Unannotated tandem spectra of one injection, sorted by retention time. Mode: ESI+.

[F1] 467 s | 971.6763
strong (>30%): 199.0225 377.2650 617.3976
medium (5-30%): 173.1155 200.0281 217.0327 378.2687 618.4131 758.5031
weak (<5%): 109.1057 127.0755 135.1148 151.1134 182.1236 185.0411 201.0251 278.2206 308.3155 337.2780 404.1922 443.3547 447.3730 459.3800 460.3848 535.3608 614.4034 615.4426 618.3434 619.4087 620.3881

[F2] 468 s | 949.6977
strong (>30%): 383.3668 384.3708
medium (5-30%): 109.1042 135.1189 149.1355 173.0913 189.1594 195.1715 215.1874 219.2084 243.2107 245.2273 263.2374 264.2369 337.2725 377.2614 383.3064 401.3738 402.3787 595.4274
weak (<5%): 132.0901 137.1300 141.0174 203.1845 236.9923 246.2369 247.2264 247.2425 263.1981 285.2504 291.1553 327.2743 383.2373 438.3169 560.3815 599.0849

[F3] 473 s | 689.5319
strong (>30%): 335.2553 377.2650
medium (5-30%): 331.2285 332.2263 335.2159 336.2558 378.2688 379.2795
weak (<5%): 109.1003 117.0917 210.0601 257.3076 269.1581 282.2784 333.1543 335.1685 363.2490

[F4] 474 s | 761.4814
strong (>30%): 184.0751 761.4824
medium (5-30%): 664.4359 665.4368
weak (<5%): 147.0969 182.0816 185.0720 195.1402 233.1981 263.1358 267.1523 289.1602 329.1297 355.1478 364.3112 366.2377 377.2728 378.2651 387.3150 389.3463 399.3375 401.1721 402.4450 435.2759 436.2226 451.1758 455.0412 472.3799 504.3944 514.3030 699.3137 717.4808 759.4494

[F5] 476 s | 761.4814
strong (>30%): 761.4797
medium (5-30%): 184.0727
weak (<5%): 105.0277 116.0745 125.0065 133.0850 159.0857 185.0788 220.0583 233.1403 259.1516 263.1303 284.1682 293.2124 311.1133 336.1589 349.2420 368.0890 377.2570 378.2691 386.2740 406.2971 446.3304 459.2569 461.3713 498.3638 506.3350 618.4088 620.4070 646.4207 664.4304 665.4266 666.4240 717.4694 743.4753 759.6573

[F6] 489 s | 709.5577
strong (>30%): 353.2661 354.2715 379.2787
medium (5-30%): 89.0614 133.0830 135.1178 157.1051 175.1328 177.0564 177.0768 184.0695 215.1146 261.0289 279.2335 304.2056 344.1774 349.2223 351.2202 351.2516 353.1386 355.2820 377.2643 378.2797 379.2159 380.2859

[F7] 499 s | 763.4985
strong (>30%): 184.0730 763.4981
medium (5-30%): 87.0442 104.1112 133.0828 149.1035 188.1326 201.1638 337.2527 379.2830 405.2977 407.2972 475.3746
weak (<5%): 175.1472 212.0067 230.1187 244.1138 315.1638 335.2467 385.1453 388.1767 389.2783 401.2462 404.2841 407.1496 407.2178 447.3298 519.2786 634.4149 648.4445 667.4682 720.4536 745.4819 760.5539

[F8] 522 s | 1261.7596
strong (>30%): 366.1407
medium (5-30%): 204.0862 367.1472

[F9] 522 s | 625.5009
strong (>30%): 622.0338 623.0325
medium (5-30%): 109.1036 477.9884 540.0038 607.3950
weak (<5%): 114.1005 123.1094 137.1346 194.0634 243.2122 251.0907 261.2159 373.9568 393.9825 395.9772 415.9712 541.0069 622.9610

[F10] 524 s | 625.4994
strong (>30%): 622.0335 623.0338
medium (5-30%): 177.0558 279.2314 289.9473 349.1150 415.9678 477.9851 540.0145
weak (<5%): 82.0731 189.0831 232.0579 393.9829 455.9784 475.9939 541.0266 542.0328 558.0134 565.3712 605.4077 621.8902 621.9384 623.4177 623.4722

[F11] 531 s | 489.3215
strong (>30%): 145.0290 177.0559
medium (5-30%): 122.0700 135.1183 149.0558 159.1171 178.0523 189.1340 214.1724 281.2314

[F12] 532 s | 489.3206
strong (>30%): 145.0273 177.0542
medium (5-30%): 117.0316 146.0302 178.0592
weak (<5%): 86.0978 95.0857 126.0964 135.0432 149.0559 169.1031

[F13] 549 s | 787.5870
strong (>30%): 184.0735
medium (5-30%): 103.0762 117.0926 133.0818 145.1207 147.1015 161.1100 177.1130 185.0730 203.1273 233.1707 237.0260 242.1502 315.1736 345.1416 389.3253 425.3201 488.3452 769.4775

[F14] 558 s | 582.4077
strong (>30%): 299.1376
medium (5-30%): 235.2050 286.1310 300.1412
weak (<5%): 107.0841 119.0847 121.1001 133.1006 145.1027 159.1186 160.0854 161.1326 165.0906 173.1322 175.1486 199.1517 203.1444 217.2017 253.2234 269.1031 271.1060 287.1388 352.2282 504.3560

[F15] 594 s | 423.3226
strong (>30%): 251.0804
medium (5-30%): 93.0725 107.0876 165.0988 209.0645 252.0820 308.1365 309.1577 350.1759 421.2808
weak (<5%): 352.1873

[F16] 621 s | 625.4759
strong (>30%): 622.0220
medium (5-30%): 178.0598 333.9207 392.9507 394.9772 539.9940 540.0245 541.0016 558.0239 621.9357 623.0404 625.4821
weak (<5%): 146.9135 171.1034 180.9727 204.9686 260.1716 351.9253 371.2366 395.9808 475.9681 559.0076 623.4543

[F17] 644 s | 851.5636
strong (>30%): 299.0641 355.0679 356.0742 357.0670 371.0977 675.5262
medium (5-30%): 89.0604 167.0529 199.0201 209.1300 223.0629 225.0542 226.0477 239.0951 240.0908 256.8163 285.0046 297.0867 300.0591 301.0555 358.0807 359.0260 360.0266 361.0215 371.0598 372.1064 373.0861 415.0304 429.0469 429.0910 430.0925 445.1190 446.1217 676.4489 676.5443 851.5630

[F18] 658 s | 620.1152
strong (>30%): 115.0740 117.0880 157.1255 169.1032 175.1337 186.1211 233.1732 245.2292 264.2627 291.2266 389.2562 393.9684 446.9691 447.3037 448.2346 458.6920 467.3081 505.3420 510.1929 522.2257 580.9792 617.4659 617.5051 618.4201 618.4957 618.5540

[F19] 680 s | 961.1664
strong (>30%): 186.1209 215.1467 273.1895 961.1739
medium (5-30%): 115.0852 117.0900 157.1215 175.1323 206.1485 226.9494 233.1700 244.1635 255.1606 264.1775 291.2153 302.1988 302.7051 313.1963 331.2288 360.2494 360.7661 372.7357 418.2894 447.3071 505.3495 563.3903 621.4078 679.4572 680.4620 681.4620 737.4962 795.5399 853.5749 958.6812 959.1945 959.6527

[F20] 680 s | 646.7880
strong (>30%): 117.0904 157.1194 175.1326 177.1180 186.1239 215.1414 233.1732 244.1613 291.2158 331.2033 351.2236 371.2371 389.2529 390.2562 409.2685 438.7854 447.2956 467.3166 505.3275 563.3646 621.4203
medium (5-30%): 157.1002 273.1873 331.7304 342.2227 379.2355 400.7667 429.2771 438.2879 445.2717 467.8054 496.8319 503.2777 578.4984 605.4581 606.4424

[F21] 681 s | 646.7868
strong (>30%): 117.0905 157.1056 175.1327 186.1239 206.1375 215.1475 233.1709 247.8280 273.1927 313.1952 351.2291 389.2523 409.2663 409.7701 438.2841 447.2950 505.3385 506.3331 563.3707 564.3676 621.4208
medium (5-30%): 115.0751 197.1149 228.8121 235.1574 244.1694 302.2073 322.2048 380.2401 390.2446 391.2540 429.2845 438.7886 467.3111 467.8034 622.4204

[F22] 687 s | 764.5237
strong (>30%): 764.5250
medium (5-30%): 117.0902 157.1221 175.1310 186.1237 215.1430 244.1665 247.8311 389.2516 409.2661 438.2853 447.2943 467.3064 525.8438 639.4962 737.4964
weak (<5%): 99.0816 157.1034 233.1713 248.1624 273.1845 286.8624 302.2023 380.2432 409.7742 496.3340 496.8325 505.3441 524.3469 525.3514 563.3760 583.3917 621.4202 641.4234 679.4544 738.4919

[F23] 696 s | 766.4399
strong (>30%): 639.4965 640.4947 764.1889 764.5278 764.8668
medium (5-30%): 101.0684 117.0918 186.1253 215.1474 233.1724 244.1637 313.2069 331.2111 351.2223 389.2473 390.2533 409.2650 409.7745 438.2795 447.2895 448.3023 467.3084 468.2968 496.3248 505.3456 524.3506 525.3495 554.8679 563.3851 574.8847 621.4185 679.4662 680.4615 681.4616 737.4966 738.4977

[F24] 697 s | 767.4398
strong (>30%): 639.4976 640.4985
medium (5-30%): 145.0211 226.9466 233.1751 334.2034 377.1754 496.3262 526.3619 583.9010 641.5058 764.1826 764.5182 764.8627 765.5377
weak (<5%): 117.0923 121.1047 148.9814 215.1453 216.9263 330.9724 332.2329 342.2161 459.2852 497.3185 676.9809 738.4995 739.4993

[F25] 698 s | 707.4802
strong (>30%): 639.4948 640.4995
medium (5-30%): 90.9753 337.2670 359.2527 641.5012
weak (<5%): 132.0999 134.0226 248.8867 301.9908 303.2282 467.3469 640.3518 663.4642 705.4940

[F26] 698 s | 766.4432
strong (>30%): 639.4944 640.4979 764.1968 764.5178
medium (5-30%): 101.0687 175.1335 215.1300 215.1604 351.2331 380.2513 389.2553 409.2663 409.7657 438.2865 438.7947 467.3097 467.8072 496.3282 505.3395 554.8745 563.3694 621.4230 641.5007 679.4614 737.5007 764.8618
weak (<5%): 117.0875 255.1623 342.2305 380.7504 390.2567 447.2589 447.2942 448.3004 525.3522 584.9026

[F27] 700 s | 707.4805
strong (>30%): 639.4990 640.4985
medium (5-30%): 337.2522 641.5081
weak (<5%): 239.1044 608.3951

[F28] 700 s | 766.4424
strong (>30%): 639.4969 640.4960
medium (5-30%): 101.0688 186.1239 233.1752 342.2286 409.2646 447.2891 467.8118 505.3299 641.5031 679.4618 737.5023 764.1894 764.5280 764.8690
weak (<5%): 101.1012 157.1063 175.1356 215.1424 337.2692 371.2387 379.2361 380.7471 389.2505 409.7745 438.2906 466.2902 467.3081 496.3376 507.3402 621.4112 622.4270 640.4287 764.1297

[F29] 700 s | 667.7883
strong (>30%): 186.1224 667.7845
medium (5-30%): 115.0730 117.0896 157.1202 175.1304 206.1367 215.1495 233.1804 244.1619 247.8311 255.1535 255.1724 273.1843 291.2114 302.2049 313.1984 331.2079 351.2260 371.2328 371.7387 380.2451 389.2493 400.2584 409.2718 438.2824 447.3002 467.3066 467.8113 496.3203 503.3261 505.3366 563.3286 563.3778 619.4076 621.4153

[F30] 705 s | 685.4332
strong (>30%): 685.4331
weak (<5%): 373.2405

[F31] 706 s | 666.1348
strong (>30%): 117.0922 157.1217 175.1301 186.1248 215.1454 233.1724 244.1655 247.8302 248.1631 286.8641 313.1992 331.2098 380.2470 389.2541 409.2683 409.7696 438.2887 447.2911 496.3316 505.3314 563.3763 607.3847 621.4147
medium (5-30%): 206.1401 273.1920 291.2200 302.2051 342.2152 351.2229 371.2434 467.8115 496.8184 525.3534 525.8603 551.3256 552.3283

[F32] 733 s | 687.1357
strong (>30%): 687.1392
medium (5-30%): 157.1039 175.1359 186.1258 206.1422 215.1446 233.1721 244.1667 247.8299 267.1798 273.1846 305.8684 313.1953 371.2422 380.2449 389.2512 409.2633 409.7708 438.2848 438.7909 447.2907 496.3359 563.3721 679.4617 685.4340
weak (<5%): 117.0897 302.2106 331.2177 342.2320 445.2599 467.3105 505.3351 525.3450 621.4111 622.4247 680.4686

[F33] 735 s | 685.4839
strong (>30%): 117.0931 175.1329 186.1239 215.1439 228.8122 233.1702 244.1663 267.1749 273.1858 313.1989 380.2445 389.2478 409.2666 438.2851 438.7826 447.2884 448.2990 467.3024 467.8028 505.3349 563.3757 621.4125 679.4548
medium (5-30%): 115.0767 157.1004 302.2073 302.7060 331.2053 371.2363 409.7700 445.2781 468.3087 496.3238 525.3528 554.3716 622.4165

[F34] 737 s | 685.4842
strong (>30%): 117.0934 157.1025 157.1226 175.1341 186.1241 215.1428 233.1737 244.1631 247.8322 273.1918 342.2228 380.2484 409.2690 438.2897 447.2928 467.3069 496.3365 505.3353 621.4277 679.4548
medium (5-30%): 177.1197 206.1375 228.8186 267.1779 302.2082 331.2100 351.2243 380.7493 389.2489 429.2844 496.8300 525.3551 563.3809 564.3694 615.4846 680.4644

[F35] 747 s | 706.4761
strong (>30%): 641.5088 642.5114
medium (5-30%): 118.0865 135.0009 140.0658 157.1212 265.9633 313.1933 448.2940 641.4265 706.4750

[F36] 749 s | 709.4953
strong (>30%): 641.5151 642.5127
medium (5-30%): 641.3944 643.5109
weak (<5%): 117.0938 337.2657 339.2505 339.2867 361.2740 642.9092 644.5178

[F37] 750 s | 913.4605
strong (>30%): 226.9510
medium (5-30%): 158.9610 204.0171 294.9349 326.3954 380.7481 615.4922
weak (<5%): 124.0831 270.9877

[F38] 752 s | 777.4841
strong (>30%): 641.5104 642.5157
medium (5-30%): 87.0416 99.0815 115.0749 117.0902 157.0969 158.9635 162.0661 175.1369 233.1761 291.2106 332.2151 381.2466 389.2572 447.2926 467.3104 505.3360 534.5502 621.4174 642.4495 643.5129 711.0378 737.5034 738.5056
weak (<5%): 160.0314 256.1570 390.2452 563.3727

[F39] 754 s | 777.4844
strong (>30%): 641.5120 642.5142
medium (5-30%): 117.0899 175.1263 331.2056 387.2365 390.2629 447.2780 641.4208 643.5209 644.5138 679.4561 680.4553 775.6196
weak (<5%): 197.1138 215.1361 564.3751

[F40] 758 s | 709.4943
strong (>30%): 641.5103 642.5031
medium (5-30%): 301.1135 303.2254 643.5089
weak (<5%): 176.0644

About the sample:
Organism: Mus musculus
Acquired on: maXis
Preparation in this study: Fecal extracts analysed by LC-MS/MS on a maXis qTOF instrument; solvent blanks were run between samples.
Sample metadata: treatment: antibiotics (ampicillin, vancomycin, neomycin, metronidazole) and bile acid gavage; time: 24 hours; material: feces; method: maXis qTOF, LC-MS/MS
Title: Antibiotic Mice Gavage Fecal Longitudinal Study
